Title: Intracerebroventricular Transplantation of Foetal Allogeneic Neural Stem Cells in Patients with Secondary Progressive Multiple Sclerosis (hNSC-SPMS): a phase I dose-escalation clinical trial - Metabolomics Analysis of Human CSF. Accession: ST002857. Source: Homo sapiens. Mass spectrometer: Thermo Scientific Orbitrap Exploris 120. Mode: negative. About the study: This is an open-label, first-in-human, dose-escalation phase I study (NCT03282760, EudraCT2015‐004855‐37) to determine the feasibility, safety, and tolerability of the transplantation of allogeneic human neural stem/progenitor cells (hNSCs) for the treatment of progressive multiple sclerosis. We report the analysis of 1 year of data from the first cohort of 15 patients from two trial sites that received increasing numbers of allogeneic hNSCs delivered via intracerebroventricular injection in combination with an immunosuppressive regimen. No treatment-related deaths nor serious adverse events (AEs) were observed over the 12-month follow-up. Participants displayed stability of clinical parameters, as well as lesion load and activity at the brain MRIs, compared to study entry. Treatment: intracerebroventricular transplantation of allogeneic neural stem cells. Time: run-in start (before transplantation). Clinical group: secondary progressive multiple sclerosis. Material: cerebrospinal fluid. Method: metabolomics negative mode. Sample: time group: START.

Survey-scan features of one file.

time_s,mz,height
137,118.0159,1.4e5
137,595.1017,7.4e5
137,221.8005,2.2e5
137,94.9251,1.6e5
138,301.0058,9.7e5
138,523.0621,9.5e5
138,282.9949,8.3e5
138,505.0515,5.7e5
138,311.0630,3.9e5
138,227.0219,3.8e5
138,745.1185,3.1e5
138,167.8367,2.8e5
138,134.8661,8.5e5
138,242.0384,6.7e5
138,243.0356,3.6e5
138,293.1792,1.5e5
138,284.2677,1.5e5
138,135.8949,1.3e5
138,84.9512,1.1e5
138,356.0843,9.4e5
138,357.0138,9.3e5
138,526.0910,7.7e5
138,619.2831,6.4e5
138,376.0741,5.7e5
138,167.0201,5.3e5
138,367.1254,5.1e5
138,89.0421,3.6e5
138,120.0316,2.7e5
138,326.1877,2.4e5
138,66.0098,2.0e5
138,92.9280,1.6e5
138,715.1256,1.5e5
138,243.0533,1.2e5
138,817.1581,1.0e5
138,343.2676,1.0e5
138,662.0561,1.2e6
138,593.1224,7.6e5
138,446.2424,4.0e5
138,512.0389,3.0e5
138,441.2630,2.7e5
138,588.3413,2.3e5
138,340.2032,2.0e5
138,818.1584,2.0e5
138,685.1156,2.0e5
138,586.9872,1.6e5
138,535.4128,1.3e5
138,520.3936,1.2e5
139,463.0590,1.2e6
139,595.1197,9.9e5
139,271.2279,8.7e5
139,487.0170,6.2e5
139,275.0364,3.0e5
139,391.0194,3.0e5
139,943.1841,2.5e5
139,281.2487,1.3e5
139,732.1161,1.3e5
139,215.0328,9.8e4
139,729.1417,1.0e6
139,297.1531,5.7e5
139,166.9937,3.1e5
139,507.0309,2.3e5
139,579.0701,1.8e5
139,617.1018,1.5e5
139,403.3248,1.3e5
139,309.1743,1.1e5
139,269.2122,5.8e5
139,248.0800,4.9e5
139,705.0972,4.5e5
139,377.0389,4.1e5
139,413.0156,3.8e5
139,125.9003,3.1e5
139,197.1547,2.9e5
139,945.1830,2.5e5
139,283.0495,2.4e5
139,329.2883,2.1e5
139,174.8871,1.6e5
139,377.0037,1.2e5
139,126.9359,9.9e4
139,474.3878,7.5e4
139,135.9710,2.0e5
139,391.2891,1.8e5
140,501.0688,9.9e5
140,445.0848,9.2e5
140,463.0954,5.7e5
140,669.1207,4.9e5
140,527.0910,2.8e5
140,253.0752,2.3e5
140,447.0810,2.2e5
140,401.1407,1.4e5
140,366.1676,1.4e5
140,522.1375,8.4e4
140,733.1174,7.7e4
140,395.2386,7.7e4
140,333.1380,2.9e5
140,221.1548,2.6e5
140,944.1850,2.6e5
140,429.3008,2.1e5
140,613.5596,1.0e5
140,353.2000,9.5e4
140,515.4502,5.0e5
140,589.3362,1.7e5
140,525.0413,1.5e5
140,94.9808,1.5e5
140,897.1538,8.6e4
140,277.0513,7.8e4
140,539.3263,6.8e4
141,158.9391,9.6e5
141,343.1710,9.0e5
141,366.2685,8.1e5
141,342.1729,1.6e5
141,355.2490,1.2e5
141,509.0644,1.1e6
141,333.2284,7.5e5
141,136.8632,5.9e5
141,512.0389,2.5e5
141,659.0270,1.4e5
141,156.9123,1.2e5
141,821.1165,1.2e5
141,661.2390,9.9e4
141,157.0871,8.7e4
141,612.3305,8.3e4
141,376.0408,1.1e6
141,436.0409,7.9e5
141,507.0308,7.0e5
141,413.0155,6.6e5
141,357.0135,4.7e5
141,377.0389,4.2e5
141,437.1277,4.0e5
141,455.0482,2.4e5
141,416.0513,2.3e5
141,509.0273,2.1e5
141,313.0422,1.8e5
141,224.8035,1.2e5
141,463.0771,1.1e5
141,537.3832,9.0e4
141,279.1637,8.0e4
141,391.1254,8.4e4
141,576.0700,8.2e4
141,365.0880,7.8e4
141,327.1803,7.0e4
141,261.9846,6.4e4
142,389.0403,6.3e5
142,515.0671,4.6e5
142,439.0688,3.8e5
142,368.2655,2.9e5
142,237.0440,1.6e5
142,803.1602,1.6e5
142,542.0857,1.4e5
142,650.0896,1.4e5
142,651.0861,1.4e5
142,391.0371,1.3e5
142,805.1046,1.2e5
142,168.9894,1.1e5
142,653.0885,9.5e4
142,789.1447,8.9e4
142,381.2596,8.3e4
142,659.5474,7.9e4
142,956.1516,7.4e4
142,490.9997,6.5e4
142,515.4501,7.6e5
142,806.1349,4.9e5
142,886.6081,4.3e5
142,327.0943,2.6e5
142,593.4274,2.5e5
142,441.0656,2.0e5
142,881.0832,1.0e5
142,71.0139,8.5e4
142,645.1303,6.4e5
142,586.0577,3.7e5
142,297.2435,2.8e5
142,672.1495,2.4e5
142,512.3619,2.0e5
142,785.0536,9.7e4
142,156.9446,8.7e4
142,823.1147,7.5e4
142,559.0388,6.0e5
142,431.3014,4.1e5
142,407.2569,3.6e5
142,493.0332,2.0e5
142,445.1126,1.9e5
142,180.0336,1.6e5
142,670.1755,1.2e5
143,635.0370,1.2e6
143,599.0603,1.1e6
143,519.1037,9.8e5
143,662.0561,5.9e5
143,373.0621,1.4e5
143,285.2435,8.2e4
143,134.0472,6.6e4
143,65.0145,6.5e5
143,411.2697,5.1e5
143,463.1130,3.2e5
143,366.2176,2.6e5
143,121.0295,9.8e4
143,419.3016,3.1e5
143,93.0206,1.5e5
144,211.0464,1.1e6
144,74.9908,1.0e6
144,247.0439,8.9e5
144,359.0474,7.6e5
144,169.0344,7.5e5
144,155.0017,5.5e5
144,300.0257,5.1e5
144,282.9951,4.1e5
144,87.0088,2.7e5
144,129.0557,2.1e5
144,101.0244,2.0e5
144,118.9269,1.2e6
144,450.0929,1.1e6
144,89.0244,7.3e5
144,126.9050,5.9e5
144,299.0988,4.7e5
144,103.0401,4.2e5
144,275.0544,4.1e5
144,116.9725,3.6e5
144,150.9888,3.5e5
144,525.0413,2.8e5
144,486.9930,2.7e5
144,167.0201,2.3e5
144,702.5974,2.3e5
144,611.3289,2.3e5
144,509.2611,2.3e5
144,118.9182,2.0e5
144,161.9135,1.8e5
144,432.3049,7.3e5
144,595.1019,6.8e5
144,669.1748,3.8e5
144,534.3541,2.3e5
144,549.2899,2.1e5
144,417.2857,3.6e5
144,527.2534,2.3e5
144,677.5494,1.8e5
144,779.5164,1.6e5
145,445.0847,1.0e6
145,393.1045,1.9e5
145,523.1165,1.4e6
145,228.9661,1.2e6
145,376.0408,1.1e6
145,613.0760,2.9e5
145,391.0558,2.7e5
145,860.0920,1.5e5
145,673.0974,1.4e5
145,138.8601,1.1e5
145,585.5285,1.5e5
145,539.0933,1.3e6
145,437.0249,1.2e6
145,531.0464,8.5e5
145,662.0559,7.7e5
145,453.0363,6.9e5
145,305.9636,5.2e5
145,80.9168,5.0e5
145,306.9613,4.3e5
145,232.9246,4.1e5
145,467.0540,3.2e5
145,653.0864,2.3e5
146,573.0909,1.4e6
146,387.0608,9.1e5
146,167.0397,6.3e5
146,466.0895,5.8e5
146,465.3075,4.9e5
146,649.0891,3.9e5
146,469.2924,2.9e5
146,734.1733,2.9e5
146,269.2123,2.3e5
146,74.9907,1.2e6
146,92.0216,9.0e5
146,226.0654,6.9e5
146,505.0513,6.6e5
146,745.1186,6.2e5
146,726.1784,4.8e5
146,593.3733,4.4e5
146,299.0988,4.2e5
146,583.0291,3.0e5
146,617.4823,2.8e5
146,787.0519,1.9e5
146,351.0522,1.7e5
146,359.0841,1.3e5
146,317.0723,7.7e5
146,785.0532,2.9e5
146,321.0627,2.6e5
146,507.0484,2.3e5
146,773.2043,1.8e5
146,112.9993,1.6e5
146,551.3625,1.2e5
146,497.0933,1.1e5
147,781.0953,4.3e5
147,93.0013,3.5e5
147,243.0533,2.8e5
147,160.0378,1.5e5
147,241.0390,5.9e5
147,533.3518,5.1e5
147,300.0434,3.8e5
147,408.2688,3.2e5
147,783.0931,2.8e5
147,655.0682,2.8e5
147,576.0886,1.4e5
147,735.0629,1.3e5
147,604.0858,1.1e6
147,657.0294,9.4e5
147,511.0610,5.5e5
147,574.0910,5.0e5
147,733.1743,4.6e5
147,136.8917,2.4e5
147,423.3060,2.0e5
147,282.9950,1.6e5
147,523.0623,1.3e6
147,445.3535,9.9e5
147,523.1165,9.9e5
147,228.9661,8.3e5
147,134.8947,7.9e5
147,445.0847,7.6e5
147,559.0388,7.0e5
147,503.0654,6.7e5
147,421.3090,5.3e5
147,136.8632,5.1e5
147,483.0407,5.1e5
147,597.0810,3.8e5
147,858.0937,3.1e5
147,377.0389,2.8e5
147,805.1038,1.9e5
147,101.0244,1.4e5
147,953.1221,1.4e5
148,302.0051,7.8e5
148,575.0875,5.7e5
148,303.0026,5.0e5
148,509.1006,4.1e5
148,68.9958,3.9e5
148,506.0518,1.9e5
148,822.1168,1.7e5
148,277.0514,1.4e5
148,731.0666,9.5e5
148,281.1735,4.5e5
148,859.0904,3.5e5
148,417.2858,3.4e5
148,82.9541,2.8e5
148,326.1877,2.3e5
148,562.0354,1.7e5
148,588.3416,1.7e5
148,167.8367,1.5e5
148,527.2533,1.5e5
148,954.1235,1.4e5
148,529.4659,1.3e6
148,607.4433,6.1e5
148,299.2592,6.0e5
148,857.0927,3.9e5
148,673.5628,3.8e5
148,888.6240,3.6e5
148,433.0121,3.3e5
148,598.0809,2.9e5
148,171.1391,1.5e5
148,118.0159,1.2e5
148,673.0967,9.9e4
148,471.2638,1.3e5
148,179.0563,9.6e4
149,389.0766,1.1e5
149,806.1041,8.4e4
149,174.8871,8.3e4
149,291.2002,8.2e4
149,129.0194,6.3e4
149,433.1028,1.3e6
149,317.0546,3.3e5
149,367.2154,2.3e5
149,430.1029,1.6e5
149,661.0256,1.4e5
149,749.0763,1.4e5
149,432.0323,9.2e4
149,367.2223,8.3e4
149,956.1516,6.6e4
149,316.0568,4.1e5
149,375.0246,3.4e5
149,785.0532,2.9e5
149,357.0682,2.2e5
149,135.8948,1.1e5
149,221.8005,6.3e4
149,450.0929,8.2e5
149,301.0410,2.1e5
149,775.2020,2.0e5
149,93.0206,1.4e5
149,467.1234,1.2e5
149,138.8601,9.5e4
149,612.3859,8.9e4
149,563.0335,8.8e4
149,372.0651,8.4e4
149,279.1636,7.6e4
149,361.2780,7.6e4
150,427.0674,6.7e5
150,463.1131,2.5e5
150,536.3808,2.3e5
150,377.2903,1.2e5
150,127.8973,1.1e5
150,943.1840,1.1e5
150,179.0350,1.0e5
150,945.1827,8.7e4
150,445.0847,6.6e5
150,271.2278,3.3e5
150,417.3222,1.6e5
150,269.2122,1.3e5
150,443.2592,8.8e4
150,870.1661,8.3e4
150,376.0238,8.2e4
